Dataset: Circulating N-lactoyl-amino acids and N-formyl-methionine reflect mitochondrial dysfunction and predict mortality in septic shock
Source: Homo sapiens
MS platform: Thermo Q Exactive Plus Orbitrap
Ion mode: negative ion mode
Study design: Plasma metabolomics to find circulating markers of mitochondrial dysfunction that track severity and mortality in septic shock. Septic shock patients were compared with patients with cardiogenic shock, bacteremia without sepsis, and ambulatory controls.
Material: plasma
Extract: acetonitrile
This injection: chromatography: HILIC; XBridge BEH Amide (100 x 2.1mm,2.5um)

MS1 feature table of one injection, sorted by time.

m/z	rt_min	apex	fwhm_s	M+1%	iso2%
128.005	5.90	2.1e5	34	-	-
387.006	5.92	5.0e5	11	-	-
422.137	5.92	3.8e5	5	-	-
356.165	5.92	3.3e5	6	-	-
263.020	5.92	2.0e5	16	-	-
927.971	5.92	1.4e5	7	-	-
455.014	5.94	8.6e5	33	-	-
838.043	5.94	3.5e5	18	-	-
126.006	5.94	2.6e5	33	-	-
350.045	5.96	7.1e5	7	-	-
141.029	5.96	6.8e5	26	-	-
304.845	5.96	4.0e5	32	-	-
172.033	5.96	2.4e5	6	-	-
91.030	5.96	1.6e5	16	-	-
517.061	5.98	8.4e5	7	-	-
268.042	5.98	6.1e5	6	-	-
432.048	5.98	5.3e5	6	-	-
599.064	5.98	5.3e5	5	-	-
173.068	5.98	4.7e5	5	-	-
514.051	5.98	3.0e5	5	-	-
681.067	5.98	2.9e5	5	-	-
293.034	5.98	2.8e5	6	-	-
265.017	5.98	2.7e5	34	-	-
211.030	5.98	2.4e5	9	-	-
238.093	5.98	1.2e5	8	-	-
295.052	6.00	4.6e5	6	-	-
377.055	6.00	3.9e5	6	-	-
459.059	6.00	3.1e5	7	-	-
140.905	6.00	3.0e5	25	-	-
676.993	6.00	1.9e5	14	-	-
114.020	6.02	2.4e5	7	-	-
741.005	6.02	1.4e5	9	-	-
439.045	6.04	3.2e5	5	-	-
304.850	6.04	2.3e5	9	-	-
71.014	6.04	1.7e5	14	-	-
237.049	6.06	9.9e5	6	-	-
141.042	6.06	6.0e5	8	-	-
357.042	6.06	4.8e5	6	-	-
286.974	6.08	3.2e5	17	-	-
587.476	6.08	3.0e5	17	-	-
128.035	6.08	2.7e5	5	-	-
131.035	6.08	2.3e5	8	-	-
256.092	6.10	1.3e6	6	-	-
174.088	6.10	1.2e6	6	-	-
228.049	6.10	9.6e5	5	-	-
332.034	6.10	8.0e5	5	-	-
179.038	6.10	6.0e5	11	-	-
414.037	6.10	4.8e5	5	-	-
239.078	6.10	2.7e5	5	-	-
374.015	6.10	1.7e5	10	-	-
343.125	6.11	1.1e6	5	-	-
141.071	6.11	9.3e5	5	-	-
131.083	6.11	8.4e5	6	-	-
338.095	6.11	5.2e5	5	-	-
483.134	6.11	3.8e5	14	-	-
606.971	6.11	3.7e5	28	-	-
423.112	6.11	2.5e5	14	-	-
770.976	6.11	2.3e5	14	-	-
255.233	6.11	1.9e5	21	-	-
126.017	6.11	1.0e5	8	-	-
532.983	6.13	9.2e5	25	-	-
680.958	6.13	8.7e5	17	-	-
223.035	6.13	5.0e5	34	-	-
79.451	6.13	3.0e5	13	-	-
856.944	6.13	2.6e5	17	-	-
304.995	6.13	2.4e5	5	-	-
815.944	6.13	2.4e5	10	-	-
897.946	6.13	2.3e5	7	-	-
763.462	6.13	1.8e5	11	-	-
305.047	6.15	7.0e5	33	-	-
347.021	6.15	4.4e5	11	-	-
81.991	6.15	3.3e5	26	-	-
967.966	6.15	2.0e5	20	-	-
950.927	6.15	2.0e5	15	-	-
108.007	6.15	1.9e5	24	-	-
504.972	6.15	1.8e5	7	-	-
174.037	6.15	1.8e5	10	-	-
141.036	6.17	1.1e6	13	-	-
142.996	6.17	1.1e6	37	-	-
223.011	6.17	1.0e6	34	-	-
97.027	6.17	4.4e5	17	-	-
553.013	6.17	3.7e5	10	-	-
565.969	6.17	3.7e5	21	-	-
920.046	6.17	3.2e5	7	-	-
118.970	6.17	3.0e5	33	-	-
802.953	6.17	2.5e5	21	-	-
236.016	6.17	2.2e5	10	-	-
305.084	6.17	1.7e5	11	-	-
691.194	6.17	1.5e5	29	-	-
452.014	6.19	8.8e5	10	-	-
657.499	6.19	7.2e5	8	-	-
127.997	6.19	7.1e5	34	-	-
533.992	6.19	6.3e5	10	-	-
594.990	6.19	6.0e5	11	45	-
873.985	6.19	5.3e5	10	-	-
647.972	6.19	5.0e5	11	-	-
553.988	6.19	4.6e5	11	-	-
721.959	6.19	4.4e5	11	-	-
914.986	6.19	4.1e5	6	-	-
628.478	6.19	4.0e5	14	-	-
639.956	6.19	2.1e5	18	-	-
223.057	6.19	2.0e5	14	-	-
762.961	6.21	1.2e6	16	-	-
82.003	6.21	1.1e6	7	-	-
614.986	6.21	1.1e6	22	-	-
844.964	6.21	1.1e6	11	-	-
696.989	6.21	1.0e6	21	-	-
750.980	6.21	1.0e6	9	54	-
791.982	6.21	8.9e5	9	-	-
961.048	6.21	7.9e5	9	34	-
450.980	6.21	7.8e5	21	-	-
778.992	6.21	7.4e5	21	-	-
616.497	6.21	7.0e5	7	44	-
688.973	6.21	6.3e5	6	-	-
838.042	6.21	6.2e5	6	-	-
534.017	6.21	5.7e5	9	-	-
698.500	6.21	5.6e5	9	76	-
686.018	6.21	4.9e5	6	-	-
891.026	6.21	4.7e5	5	-	-
76.257	6.21	4.6e5	34	-	-
575.496	6.21	4.6e5	9	-	-
710.480	6.21	4.3e5	9	-	-
545.973	6.21	4.1e5	20	46	-
932.027	6.21	3.2e5	6	-	-
897.508	6.21	2.8e5	33	-	-
673.028	6.21	2.3e5	31	-	-
868.926	6.21	2.2e5	7	-	-
331.000	6.21	1.9e5	13	-	-
116.072	6.21	1.8e5	7	-	-
117.259	6.21	1.8e5	30	-	-
741.956	6.21	1.7e5	10	-	-
635.016	6.21	1.6e5	10	-	-
272.013	6.21	1.6e5	10	-	-
88.563	6.21	1.4e5	7	-	-
373.011	6.23	1.3e6	34	-	-
627.976	6.23	1.2e6	11	-	-
668.977	6.23	1.1e6	9	-	-
985.009	6.23	1.1e6	9	-	-
125.005	6.23	8.9e5	16	-	-
780.000	6.23	8.8e5	8	30	-
70.340	6.23	8.6e5	10	-	-
832.984	6.23	8.4e5	8	-	-
862.003	6.23	6.8e5	6	58	-
727.020	6.23	6.4e5	5	46	-
809.023	6.23	5.1e5	8	71	-
635.992	6.23	4.4e5	15	-	-
79.452	6.23	4.2e5	7	-	-
780.502	6.23	3.8e5	7	68	-
833.485	6.23	3.6e5	13	-	-
768.523	6.23	3.5e5	7	-	-
676.993	6.23	3.4e5	7	-	-
944.006	6.23	3.3e5	8	-	-
82.114	6.23	1.9e5	8	-	-
534.494	6.23	1.5e5	15	-	-
328.000	6.23	1.3e5	18	-	-
91.226	6.23	1.2e5	5	-	-
586.974	6.25	1.0e6	14	-	-
803.962	6.25	6.7e5	13	-	-
739.502	6.25	6.1e5	7	136	-
669.479	6.25	4.6e5	15	-	-
850.024	6.25	4.5e5	5	-	-
792.484	6.25	3.8e5	9	-	-
73.002	6.25	3.5e5	9	-	-
885.964	6.25	3.4e5	9	-	-
884.957	6.25	3.1e5	10	-	-
804.463	6.25	2.1e5	9	-	-
401.130	6.27	7.6e5	5	-	-
368.977	6.27	6.9e5	18	-	-
413.171	6.27	5.0e5	5	-	-
598.955	6.27	3.5e5	21	-	-
119.017	6.29	1.2e6	5	-	-
107.046	6.29	1.0e6	6	-	-
286.974	6.29	6.7e5	3	-	-
341.109	6.29	4.3e5	20	-	-
104.036	6.29	3.8e5	5	-	-
164.978	6.29	3.0e5	14	-	-
262.104	6.29	2.4e5	3	-	-
87.045	6.29	1.4e5	35	-	-
129.019	6.31	1.2e6	6	5	-
581.045	6.31	8.3e5	6	41	13
119.035	6.31	7.6e5	20	-	-
87.009	6.31	7.2e5	16	-	-
101.025	6.31	5.2e5	9	-	-
131.046	6.31	4.6e5	8	-	-
117.019	6.31	3.8e5	11	-	-
457.031	6.31	3.6e5	6	-	-
105.019	6.31	3.6e5	8	-	-
131.035	6.31	2.6e5	16	-	-
131.083	6.31	2.4e5	5	-	-
539.034	6.31	2.3e5	6	-	-
174.088	6.31	2.3e5	6	-	-
687.009	6.31	1.7e5	6	-	-
128.035	6.31	1.5e5	9	-	-
605.005	6.31	1.4e5	7	-	-
97.030	6.31	1.0e5	3	-	-
177.041	6.31	9.9e4	6	-	-
93.046	6.31	9.1e4	11	-	-
90.019	6.31	8.7e4	23	-	-
227.005	6.31	6.6e4	7	-	-
649.095	6.33	1.3e6	4	-	-
